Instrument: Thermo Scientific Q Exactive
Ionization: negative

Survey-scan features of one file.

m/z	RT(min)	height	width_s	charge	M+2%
518.101	3.08	2.8e5	9	1	-
261.055	3.08	2.4e5	9	-	-
533.119	3.08	2.2e5	36	1	32
208.061	3.09	3.6e5	25	-	-
96.969	3.09	5.6e5	31	-	-
303.979	3.09	1.8e5	41	-	-
250.976	3.09	1.3e5	21	-	-
220.971	3.09	1.2e5	23	-	-
299.985	3.09	1.2e5	21	-	-
98.967	3.10	2.5e5	28	-	-
162.839	3.12	5.8e5	5	-	-
160.842	3.12	5.6e5	5	-	-
197.807	3.12	3.3e5	5	-	-
195.810	3.12	2.5e5	5	-	-
199.805	3.12	2.0e5	5	-	-
164.836	3.12	1.7e5	5	-	-
246.982	3.12	1.3e5	42	-	-
143.071	3.12	1.1e5	36	-	-
105.038	3.13	1.2e5	34	-	-
116.071	3.14	2.8e5	38	-	-
208.934	3.17	5.4e5	32	-	-
210.931	3.17	2.2e5	32	-	-
250.981	3.17	2.5e5	11	-	-
276.977	3.20	1.9e5	33	-	-
301.982	3.22	2.1e5	44	-	-
99.008	3.25	1.4e5	2	-	-
256.039	3.29	1.6e5	24	-	-
406.422	3.29	1.4e5	6	-	-
99.008	3.30	1.6e5	3	-	-
99.008	3.33	1.7e5	2	-	-
406.430	3.34	2.4e5	8	1	-
405.896	3.34	1.1e5	3	-	-
478.120	3.34	1.6e5	33	1	-
442.143	3.35	4.7e5	17	1	38
531.123	3.35	2.1e5	37	1	-
849.317	3.35	1.6e5	9	1	47
94.925	3.37	8.4e5	37	-	-
95.025	3.37	6.3e5	19	1	-
160.842	3.37	5.6e5	7	-	-
128.035	3.37	1.5e5	43	-	-
164.836	3.37	1.6e5	4	-	-
116.972	3.37	1.1e5	34	-	-
305.056	3.38	1.3e5	28	-	-
162.839	3.39	5.3e5	4	-	-
218.103	3.39	3.9e5	31	-	-
96.922	3.39	1.6e5	36	-	-
366.161	3.41	2.6e5	35	-	-
141.017	3.43	8.1e5	33	-	-
405.910	3.47	1.4e5	6	1	-
330.918	3.48	1.3e5	36	-	-
173.004	3.49	2.6e5	1	-	-
198.954	3.51	1.2e5	40	-	-
406.423	3.53	1.2e5	5	-	-
128.999	3.60	1.2e5	50	-	-
224.007	3.70	1.9e5	49	-	-
279.614	3.78	3.1e5	30	-	-
159.064	3.81	5.3e5	35	-	-
130.066	3.82	1.2e5	34	-	-
248.080	3.86	1.6e5	26	2	-
222.010	3.90	1.4e5	49	-	-
186.103	4.01	4.2e5	156	-	-
135.971	4.04	1.5e5	93	-	-
244.137	4.08	1.9e5	14	1	-
242.122	4.08	1.6e5	14	-	-
329.152	4.10	3.4e5	16	-	-
297.147	4.10	1.3e5	12	-	-
331.149	4.10	1.1e5	17	-	-
116.004	4.15	2.5e5	47	-	-
169.007	4.15	1.2e5	49	-	-
250.001	4.15	3.1e5	20	-	-
223.996	4.15	2.1e5	15	-	-
118.001	4.15	1.8e5	46	-	-
171.004	4.16	1.2e5	48	-	-
172.040	4.18	1.3e5	13	-	-
189.004	4.20	4.2e5	23	-	-
161.009	4.20	2.1e5	22	-	-
500.139	4.20	1.5e5	11	1	-
250.993	4.21	1.3e5	18	-	-
422.162	4.23	4.5e5	6	1	-
117.019	4.23	3.5e5	23	-	-
179.035	4.23	2.3e5	12	-	-
177.040	4.23	1.5e5	13	-	-
190.014	4.25	1.6e5	24	-	-
143.107	4.26	7.3e5	9	1	-
148.040	4.26	2.4e5	19	1	-
555.272	4.26	7.6e5	10	1	5
486.123	4.26	6.4e5	8	1	-
202.090	4.26	5.7e5	9	1	5
333.091	4.26	1.5e5	10	-	-
365.117	4.26	1.2e5	9	-	-
329.482	4.26	1.2e5	30	-	-
267.090	4.27	2.2e5	9	-	-
507.271	4.27	1.5e5	16	-	-
265.074	4.28	3.4e5	9	-	-
328.484	4.29	1.2e5	20	-	-
195.976	4.29	9.3e5	56	-	-
142.973	4.29	8.9e5	54	-	-
197.973	4.29	4.6e5	56	-	-
144.970	4.29	3.0e5	52	-	-
356.983	4.29	1.3e5	10	-	-
